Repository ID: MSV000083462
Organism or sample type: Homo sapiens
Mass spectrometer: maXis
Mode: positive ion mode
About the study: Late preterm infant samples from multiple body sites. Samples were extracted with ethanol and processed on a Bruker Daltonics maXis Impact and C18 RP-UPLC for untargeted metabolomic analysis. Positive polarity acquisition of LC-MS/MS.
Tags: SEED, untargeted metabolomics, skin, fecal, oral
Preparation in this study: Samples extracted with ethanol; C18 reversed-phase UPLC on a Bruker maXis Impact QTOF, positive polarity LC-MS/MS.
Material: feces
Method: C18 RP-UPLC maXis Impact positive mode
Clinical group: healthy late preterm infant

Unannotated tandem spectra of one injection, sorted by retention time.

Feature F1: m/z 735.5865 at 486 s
376.2801  15; 376.7819  7; 379.2885  100; 380.2918  25

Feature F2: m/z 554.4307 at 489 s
112.0316  6; 135.1197  4; 149.0165  9; 149.1349  4; 167.0248  4; 207.1365  15; 223.0527  10; 244.1560  36
265.2617  6; 321.2166  5; 339.2253  47; 339.2957  11; 340.2331  12; 357.2357  19; 358.2432  6; 376.2806  100
376.7829  58; 377.2857  12; 395.2533  7; 413.2659  7; 551.3810  4

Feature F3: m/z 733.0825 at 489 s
244.1558  4; 376.2813  31; 376.7841  16; 377.2846  5; 379.2896  100; 380.2926  16

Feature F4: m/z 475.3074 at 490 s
147.1195  5; 251.0514  79; 252.0546  11; 307.1158  100; 308.1203  21; 363.1799  86; 364.1824  15; 419.2404  12
472.3611  7; 473.3322  8

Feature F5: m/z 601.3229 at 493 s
177.0316  3; 179.0717  13; 259.0394  17; 315.1029  42; 316.1071  5; 427.1946  2; 443.1909  5; 471.1838  11
472.1899  2; 499.2527  10; 500.2532  2; 501.2668  4; 527.2483  17; 528.2507  5; 545.2595  17; 546.2643  5
599.4585  4; 601.3228  100

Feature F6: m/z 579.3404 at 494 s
152.9982  6; 162.9822  8; 180.9932  42; 199.0038  11; 216.9940  7; 219.0086  7; 235.0054  36; 237.0564  8
244.9892  21; 263.0000  100; 264.0037  9; 291.0693  4; 319.0645  14; 375.1256  5; 393.1406  4; 449.2007  6

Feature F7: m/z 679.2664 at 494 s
337.1107  52; 338.1157  10; 365.1433  100; 366.1460  21

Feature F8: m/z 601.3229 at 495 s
177.0326  3; 179.0713  13; 259.0393  16; 315.1029  40; 316.1074  5; 443.1899  4; 445.2039  2; 471.1850  9
472.1881  2; 499.2527  12; 500.2540  3; 501.2679  5; 527.2478  16; 528.2519  4; 545.2593  17; 546.2626  4
601.3225  100

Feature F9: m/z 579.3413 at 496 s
152.9977  7; 162.9823  8; 180.9933  45; 199.0041  9; 216.9940  10; 219.0096  10; 235.0046  36; 237.0576  9
244.9893  18; 263.0000  100; 264.0037  10; 281.0108  4; 291.0690  5; 319.0634  11; 375.1256  4; 393.1386  6
449.2011  8

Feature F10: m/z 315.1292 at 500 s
105.0349  33; 149.0622  100; 150.0657  10

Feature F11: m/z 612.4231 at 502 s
99.0092  1; 117.0913  4; 175.1372  1; 179.0717  1; 180.9938  2; 233.1798  2; 259.0393  1; 269.1371  2
283.2744  2; 315.1041  3; 317.1820  2; 331.2173  2; 333.1150  1; 337.1121  1; 389.1729  2; 389.2567  1
447.2987  2; 505.3472  1; 543.2406  1; 609.3459  5; 609.4273  3; 609.9193  3; 610.3597  5; 612.4250  100

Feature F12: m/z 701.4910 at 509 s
81.0711  4; 184.0767  7; 335.2295  5; 365.1368  8; 439.3825  5; 699.4333  6; 701.4899  100

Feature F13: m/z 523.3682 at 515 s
209.0818  7; 211.0988  15; 267.1224  7; 313.2788  6; 350.3782  5; 368.3960  4; 521.3542  61; 523.3666  100

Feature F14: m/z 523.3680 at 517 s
211.0976  2; 309.2865  1; 313.2793  2; 341.2954  1; 350.3814  2; 521.3535  11; 523.3680  100

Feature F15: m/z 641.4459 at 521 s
117.0935  3; 149.0616  3; 175.1359  2; 283.2638  5; 325.2000  9; 337.1099  5; 483.3747  2; 621.4332  2
638.4321  3; 639.3956  3; 639.4541  4; 641.4461  100

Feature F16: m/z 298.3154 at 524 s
116.1097  4; 238.2592  6; 256.2682  100; 257.2703  13; 298.3156  97

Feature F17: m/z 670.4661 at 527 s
117.0924  4; 157.1265  1; 175.1364  4; 186.1272  1; 215.1447  1; 233.1756  2; 313.2071  2; 325.2014  1
371.2491  1; 389.2575  2; 390.2597  1; 447.2965  2; 487.3234  1; 505.3511  2; 506.3433  1; 563.3840  2
621.4253  2; 631.1818  2; 632.1782  2; 649.1822  1; 667.4393  2; 667.5186  3; 667.6286  1; 668.5219  1
670.4658  100

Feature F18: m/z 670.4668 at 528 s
81.0335  1; 117.0924  4; 157.1132  1; 175.1361  2; 186.1241  1; 215.1456  1; 233.1807  1; 313.2018  1
325.1991  1; 331.2135  2; 337.1129  1; 365.1471  1; 389.2563  3; 390.2609  1; 429.2827  1; 447.2991  2
487.3309  1; 505.3401  3; 506.3430  1; 563.3809  2; 564.3837  1; 621.4268  2; 631.1805  1; 667.3906  1
667.4591  1; 667.5178  2; 668.4337  1; 670.4672  100

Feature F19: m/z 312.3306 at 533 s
88.0763  13; 105.0349  13; 149.0621  25; 150.0657  1; 310.3133  1; 312.3305  100

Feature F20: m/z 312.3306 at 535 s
88.0766  12; 105.0353  35; 116.9734  7; 135.0798  5; 139.9875  3; 149.0612  73; 150.0647  4; 312.3306  100

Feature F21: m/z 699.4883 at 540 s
117.0914  6; 133.0866  1; 157.1050  3; 175.1357  5; 184.0779  2; 186.1257  1; 233.1790  2; 255.1652  1
313.2043  2; 331.2092  2; 389.2528  4; 401.2437  1; 447.2972  3; 505.3416  4; 506.3418  1; 563.3798  3
564.3864  1; 621.4240  2; 622.4333  1; 679.4742  2; 680.4629  1; 696.4827  1; 697.4758  1; 697.5423  1
699.4866  100

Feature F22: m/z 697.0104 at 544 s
115.0786  15; 117.0914  26; 149.1349  10; 156.0979  10; 175.1336  29; 186.1273  9; 211.0967  10; 227.1324  18
233.1785  19; 313.2029  16; 321.0681  10; 331.2138  14; 389.2585  27; 397.2292  14; 437.2167  11; 447.2920  27
505.3449  21; 506.3573  14; 509.3906  17; 563.3875  20; 621.4299  15; 677.4412  8; 679.4796  18; 680.4730  13
693.4653  100; 694.4673  74; 695.3922  9; 695.4793  33

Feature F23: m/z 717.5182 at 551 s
99.0806  13; 115.0752  18; 117.0916  100; 137.1097  11; 157.1078  15; 157.1249  26; 175.1346  48; 186.1271  34
233.1777  42; 313.2025  20; 331.2150  23; 371.2440  17; 389.2538  41; 390.2613  11; 438.2885  16; 445.2858  12
447.2962  58; 448.2995  13; 496.3374  18; 505.3386  33; 506.3434  13; 525.3579  10; 563.3837  35; 575.5106  15
621.4257  34; 679.4664  30; 680.4863  12; 715.5371  15

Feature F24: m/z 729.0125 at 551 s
117.0924  5; 157.1032  2; 157.1235  2; 175.1351  4; 184.0753  2; 186.1285  2; 233.1765  1; 313.1971  1
331.2134  2; 389.2569  5; 447.3026  4; 448.3091  1; 503.3348  1; 505.3423  4; 506.3466  1; 561.3670  1
563.3792  3; 564.3888  1; 621.4275  3; 622.4246  1; 679.4728  2; 725.5102  3; 725.8447  10; 725.9274  1
726.1768  6; 726.5140  5; 727.5060  1; 729.0098  100

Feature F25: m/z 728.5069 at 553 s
99.0827  1; 115.0758  1; 117.0920  6; 157.1056  1; 175.1355  3; 186.1268  2; 215.1481  1; 233.1784  2
313.2024  2; 331.2114  2; 371.2435  1; 389.2534  4; 390.2555  1; 447.3006  5; 448.3099  1; 505.3391  3
506.3448  1; 563.3871  3; 621.4249  2; 622.4274  1; 679.4644  3; 725.4070  1; 725.5045  5; 725.8433  4
726.1774  4; 726.5190  1; 726.8471  1; 728.5087  100

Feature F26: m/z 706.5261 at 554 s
79.0655  7; 87.0455  19; 97.0664  5; 99.0806  25; 108.0878  53; 115.0771  30; 117.0922  58; 137.1098  18
157.1234  31; 158.1283  7; 166.1299  9; 175.1355  34; 176.1356  5; 184.0758  32; 185.0798  5; 195.1515  5
233.1796  28; 291.2222  11; 337.1118  28; 365.1416  100; 366.1461  17; 367.2724  13; 577.2679  7; 651.3434  9
652.3510  5; 702.9666  5; 703.4616  8; 704.5194  7

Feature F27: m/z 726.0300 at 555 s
81.0325  8; 99.0814  9; 115.0760  11; 117.0925  40; 157.1059  16; 157.1235  15; 175.1349  37; 186.1279  18
215.1502  7; 233.1773  16; 331.2146  9; 337.1093  100; 338.1123  18; 371.2479  7; 389.2573  28; 447.2984  40
448.3006  14; 503.3260  7; 505.3403  26; 506.3469  9; 563.3824  32; 621.4209  18; 622.4291  10; 679.4714  19
680.4702  8; 723.4034  38; 724.4070  21; 724.4742  12

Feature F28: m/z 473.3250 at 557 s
249.0711  18; 305.1343  54; 306.1374  9; 361.1983  100; 362.2011  23; 417.2622  24; 418.2639  6; 473.3216  5

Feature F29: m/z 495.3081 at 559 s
149.0974  1; 419.2611  1; 492.5608  1; 495.3076  100

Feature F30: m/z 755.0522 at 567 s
87.0443  26; 99.0809  28; 108.0884  30; 115.0762  63; 117.0918  83; 157.1059  46; 157.1245  40; 175.1346  94
186.1261  45; 215.1484  29; 233.1781  75; 255.1583  21; 313.2007  37; 331.2142  40; 389.2555  97; 447.2978  80
448.3029  33; 505.3394  100; 506.3422  29; 563.3824  86; 564.3835  42; 621.4263  80; 622.4301  31; 679.4676  61
680.4734  22; 737.5125  64; 738.5125  27; 752.5323  24

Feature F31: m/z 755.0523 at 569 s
99.0803  35; 115.0760  57; 117.0917  66; 156.0970  21; 157.1084  34; 157.1233  38; 175.1360  78; 186.1255  39
215.1515  16; 233.1776  50; 331.2133  42; 371.2405  26; 387.2398  40; 389.2516  59; 390.2643  22; 445.2349  18
445.2827  18; 447.2989  66; 503.3359  32; 505.3404  100; 563.3828  59; 621.4242  53; 622.4275  30; 679.4681  53
737.5173  47; 751.5375  17; 752.5278  21; 753.5500  32

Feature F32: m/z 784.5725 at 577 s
87.0435  25; 99.0820  39; 108.0862  20; 115.0776  32; 117.0923  74; 157.1066  39; 157.1230  32; 175.1348  93
184.0733  22; 186.1256  41; 215.1479  19; 233.1761  46; 291.2181  28; 313.2019  28; 331.2162  23; 371.2433  18
389.2556  68; 447.2975  100; 503.3264  31; 505.3402  65; 506.3436  23; 563.3837  72; 564.3890  38; 621.4225  68
622.4287  29; 679.4673  50; 680.4683  24; 737.5117  40

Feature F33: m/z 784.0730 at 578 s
99.0816  24; 115.0766  40; 117.0924  67; 157.1068  38; 157.1217  32; 175.1354  79; 186.1254  54; 215.1496  23
233.1776  44; 244.1716  17; 313.2016  21; 331.2151  22; 371.2467  16; 387.2362  18; 389.2549  63; 447.2975  100
448.3027  20; 503.3223  17; 505.3406  85; 506.3456  20; 561.3690  16; 563.3814  65; 564.3813  22; 621.4251  61
622.4261  30; 679.4683  56; 680.4724  27; 737.5123  47

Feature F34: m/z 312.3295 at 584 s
74.0616  4; 105.0336  24; 149.0615  46; 294.3213  3; 312.3305  100

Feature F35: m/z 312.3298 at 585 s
74.0582  2; 84.0807  2; 105.0339  19; 149.0610  51; 310.3133  3; 312.3306  100

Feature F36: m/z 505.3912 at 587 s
262.2537  10; 268.3102  5; 324.3283  11; 503.3668  8; 503.4152  6; 505.3902  100

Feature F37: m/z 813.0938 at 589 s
99.0802  35; 115.0761  37; 117.0920  86; 157.1064  47; 157.1236  51; 175.1339  100; 184.0749  48; 186.1269  69
215.1456  54; 233.1770  60; 313.2019  20; 331.2181  25; 337.1049  22; 371.2432  21; 389.2564  100; 447.3014  96
448.3018  23; 505.3381  96; 506.3427  39; 563.3839  77; 564.3904  31; 621.4266  88; 679.4693  89; 680.4669  35
737.5157  69; 738.5226  25; 795.5545  41; 796.5422  26

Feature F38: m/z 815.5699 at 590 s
99.0816  2; 115.0756  2; 117.0917  4; 157.1046  2; 157.1243  2; 175.1348  4; 184.0753  1; 186.1272  4
233.1799  2; 244.1689  1; 313.2017  1; 331.2135  2; 371.2522  2; 389.2560  5; 445.2815  2; 447.2995  6
448.3000  2; 505.3418  6; 506.3415  2; 563.3797  5; 564.3893  2; 621.4263  5; 622.4301  2; 679.4681  4
680.4707  2; 737.5094  3; 795.5525  3; 815.5710  100

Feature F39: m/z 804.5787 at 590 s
99.0821  46; 108.0852  16; 115.0759  46; 117.0920  100; 157.1079  36; 157.1222  44; 175.1341  98; 186.1257  39
215.1468  24; 233.1773  66; 313.1991  26; 331.2123  27; 389.2544  87; 445.2807  32; 447.2982  93; 503.3258  20
505.3411  63; 506.3463  16; 563.3828  59; 564.3835  23; 621.4201  63; 622.4285  36; 679.4664  66; 680.4734  19
737.5093  35; 738.5133  22; 795.5464  34; 802.8978  22

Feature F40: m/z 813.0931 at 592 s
99.0818  27; 115.0763  47; 117.0921  69; 157.1052  63; 157.1248  63; 175.1341  74; 184.0739  24; 186.1258  49
215.1477  38; 233.1785  66; 244.1699  40; 291.2157  27; 331.2128  39; 389.2551  68; 429.2879  19; 447.2955  100
448.3038  31; 505.3405  64; 506.3405  32; 563.3809  83; 564.3876  27; 621.4203  68; 622.4257  38; 679.4685  73
680.4686  26; 737.5099  49; 738.5351  21; 795.5491  37

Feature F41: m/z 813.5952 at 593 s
81.0315  22; 87.0445  19; 99.0826  37; 115.0768  18; 117.0915  100; 157.1052  35; 157.1255  45; 175.1349  76
186.1269  51; 233.1750  26; 273.1864  18; 313.2044  26; 331.2096  29; 389.2556  57; 390.2604  16; 447.2995  60
505.3395  60; 506.3383  16; 563.3771  69; 564.3826  18; 619.4086  17; 621.4215  60; 622.4182  29; 679.4664  50
680.4744  19; 737.5106  43; 738.5127  19; 795.5480  37

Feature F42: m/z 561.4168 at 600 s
155.0803  5; 262.2565  14; 275.1288  8; 282.2799  6; 310.3169  7; 559.4050  12; 561.4153  100

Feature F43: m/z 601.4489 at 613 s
315.1554  4; 317.1761  100; 318.1794  14; 319.1891  14; 411.3652  36; 412.3684  7; 599.4301  6; 601.4495  40

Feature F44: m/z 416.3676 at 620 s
150.0688  23; 151.0766  100; 152.0815  13; 177.0933  5; 191.1073  19; 416.3690  31

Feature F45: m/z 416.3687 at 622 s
150.0686  27; 151.0766  100; 152.0818  14; 177.0932  6; 191.1088  18; 416.3689  27

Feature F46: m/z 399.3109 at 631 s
97.0643  7; 109.0651  7; 119.0896  4; 121.1041  6; 123.0814  7; 123.1186  5; 135.1199  5; 149.1331  4
159.1199  5; 163.1503  6; 303.3039  6; 397.3550  6; 399.3134  100

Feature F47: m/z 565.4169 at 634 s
95.0875  50; 133.0854  33; 257.2136  64; 262.2533  48; 282.2796  83; 310.3139  33; 323.2607  44; 337.2755  100
339.1714  39; 563.3963  33

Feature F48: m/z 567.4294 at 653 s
252.2685  15; 262.2550  14; 264.2694  100; 265.2722  21; 282.2818  23; 283.2815  4

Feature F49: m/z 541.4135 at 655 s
236.2402  8; 252.2698  15; 257.2136  5; 264.2696  100; 265.2698  25; 282.2796  19; 538.4549  6

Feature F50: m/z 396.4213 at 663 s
102.0913  7; 396.4216  100

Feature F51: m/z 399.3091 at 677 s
191.1432  4; 324.6508  5; 344.6648  4; 352.6796  11; 353.6829  4; 396.4236  4; 399.3101  100

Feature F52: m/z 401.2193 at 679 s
115.9624  5; 147.1165  16; 191.1433  27; 208.0413  10; 210.0365  7; 248.0714  31; 249.0735  7; 250.0679  13
262.0534  5; 264.1042  27; 265.1042  9; 266.1023  11; 271.1081  15; 278.0767  7; 291.0820  6; 325.1506  5
344.6608  11; 346.1583  6; 352.6808  100; 353.1803  48; 353.6772  36; 354.1775  18; 354.6794  13; 355.1812  5
399.3093  56

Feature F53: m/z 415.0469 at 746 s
105.0335  41; 106.0369  5; 149.0598  100; 150.0618  8; 150.9826  11; 168.9953  8; 176.9962  4; 194.9747  4
195.0107  11; 212.9829  12; 238.9995  27; 257.0085  4; 265.0123  4; 283.0262  28
